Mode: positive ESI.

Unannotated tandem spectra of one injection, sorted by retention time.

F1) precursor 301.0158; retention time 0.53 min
[185.0795, 12] [186.0900, 26] [204.0392, 8] [221.0579, 100] [222.0638, 24]
[223.0525, 27] [270.0632, 7] [299.1158, 7] [299.1486, 7] [301.0162, 24]

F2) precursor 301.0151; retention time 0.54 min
[185.0816, 10] [186.0900, 31] [204.0321, 13] [218.9981, 4] [221.0585, 100]
[222.0596, 20] [223.0565, 26] [282.1561, 4] [299.1492, 4] [301.0147, 11]

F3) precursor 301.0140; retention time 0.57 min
[102.0911, 6] [159.0785, 5] [184.0679, 6] [185.0787, 18] [186.0901, 40]
[204.0357, 5] [221.0586, 100] [222.0617, 13] [223.0554, 21] [301.0152, 12]

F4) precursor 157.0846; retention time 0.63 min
[81.0728, 6] [87.0297, 9] [97.0557, 5] [100.0491, 5] [115.0402, 9]
[128.0362, 7] [140.0439, 5] [141.0508, 5] [141.0874, 9] [157.0825, 100]

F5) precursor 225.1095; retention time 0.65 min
[133.0982, 12] [141.0632, 12] [163.0557, 14] [182.9863, 9] [187.0589, 9]
[189.0908, 9] [195.9802, 16] [206.0772, 19] [207.1025, 11] [225.1092, 100]

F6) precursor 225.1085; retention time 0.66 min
[101.0600, 9] [109.1023, 8] [122.0947, 9] [123.0458, 6] [178.0717, 7]
[184.0475, 7] [205.0844, 7] [206.0775, 8] [207.0680, 8] [225.1078, 100]

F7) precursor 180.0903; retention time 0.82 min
[89.0579, 7] [119.0508, 7] [120.0251, 8] [125.0974, 8] [127.0531, 10]
[130.0288, 8] [144.0115, 8] [146.0702, 9] [171.0862, 100] [180.0909, 24]

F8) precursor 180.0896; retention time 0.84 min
[118.0477, 18] [125.0954, 14] [127.0498, 8] [145.0675, 12] [149.0466, 8]
[160.0795, 7] [162.0691, 7] [162.0903, 11] [171.0856, 100] [180.0931, 44]

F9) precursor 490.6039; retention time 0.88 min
[151.0404, 11] [180.0905, 21] [205.0398, 21] [217.0789, 21] [235.0862, 12]
[311.1174, 14] [329.1240, 100] [331.0746, 13] [331.1431, 24] [431.1158, 11]

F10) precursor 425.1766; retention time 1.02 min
[121.0430, 8] [123.0469, 8] [139.0381, 17] [181.0842, 15] [225.1119, 10]
[265.0669, 10] [265.1436, 15] [267.1222, 16] [291.0870, 13] [425.1779, 100]

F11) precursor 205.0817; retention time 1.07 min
[135.0432, 10] [139.0136, 10] [139.0394, 8] [140.0749, 11] [144.9579, 8]
[146.0585, 12] [147.0331, 9] [188.0642, 13] [191.0721, 6] [205.0839, 100]

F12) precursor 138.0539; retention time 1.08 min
[81.0639, 9] [88.0231, 8] [93.0694, 6] [95.0492, 8] [108.0337, 11]
[111.0417, 10] [114.0440, 7] [121.0403, 11] [121.1034, 5] [138.0547, 100]

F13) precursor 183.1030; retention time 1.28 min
[97.0642, 24] [119.0826, 15] [123.0788, 20] [125.0591, 79] [137.0592, 13]
[155.1027, 22] [159.0562, 15] [165.0567, 18] [165.0907, 100] [167.1059, 15]

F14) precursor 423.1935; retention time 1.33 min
[139.0379, 16] [185.0912, 4] [197.1087, 4] [199.0954, 6] [223.0395, 5]
[223.0936, 100] [224.0880, 9] [225.1079, 60] [291.0875, 19] [367.2228, 5]

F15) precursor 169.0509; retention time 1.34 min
[83.0531, 6] [95.0746, 7] [109.0297, 11] [109.0676, 11] [111.0459, 15]
[123.0828, 7] [141.0568, 10] [151.0732, 15] [153.0951, 7] [169.0485, 100]

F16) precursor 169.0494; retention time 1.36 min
[97.0691, 5] [108.0887, 5] [123.0452, 5] [123.0786, 7] [126.0309, 10]
[141.0565, 23] [147.0614, 6] [151.0743, 5] [160.0553, 9] [169.0477, 100]

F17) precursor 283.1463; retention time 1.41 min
[137.0617, 9] [167.0693, 9] [187.0741, 9] [223.0936, 13] [241.0025, 8]
[243.0094, 8] [257.0681, 18] [265.1417, 10] [281.1057, 13] [283.1492, 100]

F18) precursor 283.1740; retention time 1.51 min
[89.0583, 67] [97.0301, 19] [133.0832, 86] [177.1112, 100] [183.1000, 34]
[190.0218, 18] [197.0447, 18] [223.0927, 36] [240.1855, 24] [281.1307, 34]

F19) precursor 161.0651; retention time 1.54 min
[100.1141, 8] [100.9884, 9] [113.9646, 6] [123.0881, 6] [126.0446, 14]
[127.0028, 5] [137.0364, 21] [139.0507, 9] [139.9903, 9] [161.0645, 100]

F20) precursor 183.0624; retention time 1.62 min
[95.0354, 52] [95.0856, 82] [99.0441, 100] [121.0991, 55] [137.0942, 80]
[140.0510, 48] [160.0549, 93] [161.0747, 48] [165.0904, 98] [166.0925, 57]

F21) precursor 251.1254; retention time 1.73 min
[176.1241, 6] [193.0456, 7] [193.0787, 6] [198.9841, 7] [205.0702, 13]
[208.0521, 10] [209.0821, 6] [228.0548, 6] [232.1385, 8] [251.1265, 100]

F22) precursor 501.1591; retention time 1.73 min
[111.0063, 10] [127.0382, 8] [137.0595, 26] [143.1143, 10] [253.0480, 9]
[263.0778, 9] [343.1092, 8] [499.1776, 8] [499.2768, 8] [501.1530, 100]

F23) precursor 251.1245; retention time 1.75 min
[136.0782, 7] [137.0940, 6] [146.0299, 6] [154.0652, 6] [157.0944, 8]
[167.0683, 5] [177.0865, 5] [188.0765, 5] [190.0455, 6] [251.1229, 100]

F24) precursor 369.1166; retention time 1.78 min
[101.0630, 9] [205.0735, 9] [209.0527, 8] [211.0974, 12] [220.1035, 8]
[246.0763, 10] [258.9660, 8] [277.0994, 8] [330.0984, 11] [369.1174, 100]

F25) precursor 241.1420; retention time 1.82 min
[99.0448, 14] [123.1170, 21] [143.1089, 11] [145.0318, 11] [151.0289, 10]
[178.0850, 9] [181.0506, 21] [197.0505, 10] [218.0411, 9] [241.1416, 100]

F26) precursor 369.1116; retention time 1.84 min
[80.9609, 9] [137.0616, 8] [170.0566, 9] [189.1014, 9] [226.0877, 9]
[261.1010, 9] [267.0474, 12] [288.0987, 9] [349.1191, 9] [369.1152, 100]

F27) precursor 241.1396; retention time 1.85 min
[143.1083, 68] [145.0967, 88] [147.0705, 100] [159.0114, 73] [179.1044, 76]
[181.0541, 94] [183.0366, 71] [223.0473, 71] [238.0233, 82] [239.1249, 76]

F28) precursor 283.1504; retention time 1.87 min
[149.0052, 12] [185.0621, 12] [185.1009, 8] [188.1391, 8] [189.0016, 7]
[191.1090, 7] [220.0540, 7] [256.0951, 8] [272.1447, 8] [283.1483, 100]

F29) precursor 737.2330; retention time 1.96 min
[185.0806, 28] [259.0637, 10] [351.1026, 9] [453.1344, 7] [498.1505, 100]
[498.6501, 66] [499.1505, 17] [499.6526, 10] [501.1612, 7] [517.1261, 18]

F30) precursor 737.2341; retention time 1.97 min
[185.0795, 24] [259.0663, 9] [268.0728, 9] [351.1007, 7] [397.1452, 6]
[498.1494, 100] [498.6512, 58] [499.1516, 16] [517.1249, 18] [535.1291, 8]

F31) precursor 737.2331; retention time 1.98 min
[170.0566, 3] [185.0806, 20] [259.0712, 4] [351.1042, 5] [498.1476, 100]
[498.6517, 58] [499.1528, 18] [501.1577, 5] [517.1245, 10] [535.1327, 3]

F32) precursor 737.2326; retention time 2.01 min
[185.0797, 19] [259.0638, 7] [268.0698, 5] [351.1013, 8] [403.0854, 4]
[453.1398, 9] [498.1494, 100] [498.6528, 65] [499.1506, 16] [517.1145, 11]

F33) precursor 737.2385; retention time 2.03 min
[185.0793, 19] [259.0630, 8] [351.0995, 9] [453.1338, 6] [498.1497, 100]
[498.6502, 50] [499.1502, 24] [499.6572, 9] [501.1550, 6] [517.1203, 8]

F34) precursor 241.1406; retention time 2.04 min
[84.0457, 7] [86.0985, 7] [99.0443, 6] [134.0879, 5] [141.0437, 5]
[145.1127, 7] [176.1138, 7] [223.1287, 10] [239.0588, 5] [241.1390, 100]

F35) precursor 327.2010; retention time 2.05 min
[89.0596, 97] [90.0646, 12] [107.0717, 7] [133.0849, 78] [177.1095, 40]
[221.1314, 14] [310.1040, 7] [325.1416, 12] [325.1631, 11] [327.2031, 100]

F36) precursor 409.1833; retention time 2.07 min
[86.0986, 2] [168.0728, 2] [241.1381, 2] [243.1232, 2] [251.0833, 2]
[277.0945, 3] [321.1196, 3] [365.1467, 13] [391.1945, 2] [409.1837, 100]

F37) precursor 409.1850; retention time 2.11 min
[146.0519, 2] [147.1164, 3] [209.0795, 2] [223.0921, 2] [278.1581, 2]
[391.1137, 2] [391.1929, 16] [392.2074, 2] [407.1967, 3] [409.1854, 100]

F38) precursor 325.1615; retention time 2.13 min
[181.0629, 11] [209.0735, 10] [222.0863, 22] [237.0294, 8] [267.1581, 9]
[292.1315, 9] [307.1469, 13] [315.1507, 9] [323.1463, 30] [325.1625, 100]

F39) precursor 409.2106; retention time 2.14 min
[147.0362, 15] [209.0792, 26] [227.0610, 16] [235.0961, 16] [241.1388, 19]
[283.1630, 15] [391.1939, 100] [392.1814, 24] [393.1826, 19] [407.1899, 39]

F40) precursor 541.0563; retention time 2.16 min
[156.0104, 53] [172.1084, 7] [223.1364, 4] [269.1343, 9] [271.0297, 100]
[272.0358, 16] [273.0266, 7] [281.1331, 9] [283.1137, 7] [283.1483, 17]

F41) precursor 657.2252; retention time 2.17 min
[132.0853, 4] [156.0109, 30] [157.0137, 6] [169.0845, 4] [175.1139, 4]
[271.0322, 100] [272.0305, 12] [273.0225, 5] [386.2103, 4] [590.3531, 5]

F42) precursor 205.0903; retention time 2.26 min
[91.9866, 3] [110.1020, 3] [148.0544, 4] [159.0859, 6] [161.0649, 5]
[163.0019, 3] [175.0737, 3] [183.0795, 22] [189.0425, 4] [205.0893, 100]

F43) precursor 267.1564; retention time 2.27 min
[97.0603, 12] [99.0448, 12] [137.0981, 11] [169.0849, 11] [173.0896, 10]
[187.0662, 15] [196.0999, 14] [205.1273, 11] [249.1136, 34] [267.1590, 100]

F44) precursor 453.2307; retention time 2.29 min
[265.1360, 8] [267.1595, 9] [273.0555, 10] [287.1247, 8] [312.1562, 7]
[435.2229, 34] [436.2256, 9] [437.2272, 8] [451.2105, 18] [453.2313, 100]

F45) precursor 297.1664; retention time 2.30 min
[95.0823, 6] [115.0419, 5] [116.0614, 6] [163.0491, 5] [209.1112, 9]
[229.8487, 6] [254.0292, 7] [262.2602, 6] [295.1896, 6] [297.1656, 100]

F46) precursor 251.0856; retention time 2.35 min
[95.0848, 50] [136.0846, 67] [144.0849, 50] [152.1138, 62] [158.9963, 98]
[166.0205, 57] [207.0752, 55] [233.1530, 57] [234.0661, 47] [251.0823, 100]

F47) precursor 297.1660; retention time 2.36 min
[97.0677, 9] [133.0472, 12] [145.0488, 15] [181.0515, 9] [185.0620, 9]
[191.1070, 14] [209.1125, 11] [220.0630, 11] [245.1139, 9] [297.1685, 100]

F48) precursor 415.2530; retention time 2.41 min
[89.0609, 75] [133.0853, 100] [134.0905, 11] [177.1126, 66] [178.1273, 9]
[202.1082, 19] [221.1347, 11] [327.2016, 9] [371.2220, 16] [415.2571, 86]

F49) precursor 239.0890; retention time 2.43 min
[115.0527, 8] [159.0729, 17] [171.0647, 8] [196.9899, 9] [205.1191, 8]
[221.1126, 14] [221.1505, 11] [223.1337, 9] [232.1085, 11] [239.0921, 100]

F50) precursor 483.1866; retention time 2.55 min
[187.0773, 4] [205.0848, 13] [206.0933, 3] [207.1009, 10] [219.0991, 3]
[285.1109, 3] [303.1225, 5] [304.1181, 2] [321.1371, 3] [481.2610, 100]

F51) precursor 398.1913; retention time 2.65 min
[185.1120, 8] [223.1830, 7] [230.1278, 7] [248.1369, 9] [251.1224, 8]
[266.1517, 100] [267.1498, 12] [360.1549, 7] [396.1779, 13] [396.2115, 7]

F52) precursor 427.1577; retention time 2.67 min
[167.0689, 5] [195.0294, 7] [203.0492, 5] [223.0659, 4] [265.1381, 4]
[283.1481, 5] [381.1991, 4] [425.2112, 12] [425.2531, 7] [427.1574, 100]

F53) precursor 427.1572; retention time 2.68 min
[85.0266, 6] [123.0409, 6] [265.1064, 8] [265.1464, 10] [267.1594, 6]
[285.1093, 5] [321.1023, 5] [342.1132, 6] [425.2141, 31] [427.1557, 100]

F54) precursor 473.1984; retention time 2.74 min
[143.1105, 7] [203.0511, 7] [205.0503, 5] [267.1496, 9] [279.1393, 12]
[311.1464, 18] [312.1427, 5] [418.1562, 7] [471.2204, 11] [473.2023, 100]

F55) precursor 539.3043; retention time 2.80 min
[137.0574, 2] [181.0461, 11] [219.1037, 2] [267.1543, 14] [268.1594, 2]
[294.1461, 3] [327.1570, 2] [343.0955, 2] [537.2950, 3] [539.3036, 100]

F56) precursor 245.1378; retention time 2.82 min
[83.0846, 10] [97.0995, 13] [125.0920, 25] [141.0944, 9] [172.1039, 12]
[183.0966, 8] [189.1131, 32] [190.1168, 9] [227.1243, 13] [245.1362, 100]

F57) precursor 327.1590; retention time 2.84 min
[133.0651, 41] [135.0783, 22] [137.0595, 100] [151.0721, 22] [153.0638, 21]
[163.0719, 88] [295.1352, 39] [325.1661, 60] [325.1996, 47] [327.1553, 78]

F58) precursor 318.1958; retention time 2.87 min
[89.0583, 75] [124.0815, 27] [133.0867, 100] [155.0987, 43] [167.0336, 51]
[167.0687, 17] [168.1090, 18] [177.1123, 45] [297.0964, 35] [298.0986, 18]

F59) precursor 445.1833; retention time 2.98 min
[107.0842, 8] [131.0811, 8] [157.0659, 6] [219.0934, 7] [263.1285, 7]
[273.0781, 5] [329.1346, 6] [347.1807, 6] [443.2343, 7] [445.1845, 100]

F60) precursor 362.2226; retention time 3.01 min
[80.0549, 14] [89.0594, 89] [102.0679, 32] [124.0803, 39] [133.0849, 100]
[134.0895, 9] [155.0986, 40] [177.1121, 40] [199.1249, 17] [221.1409, 10]
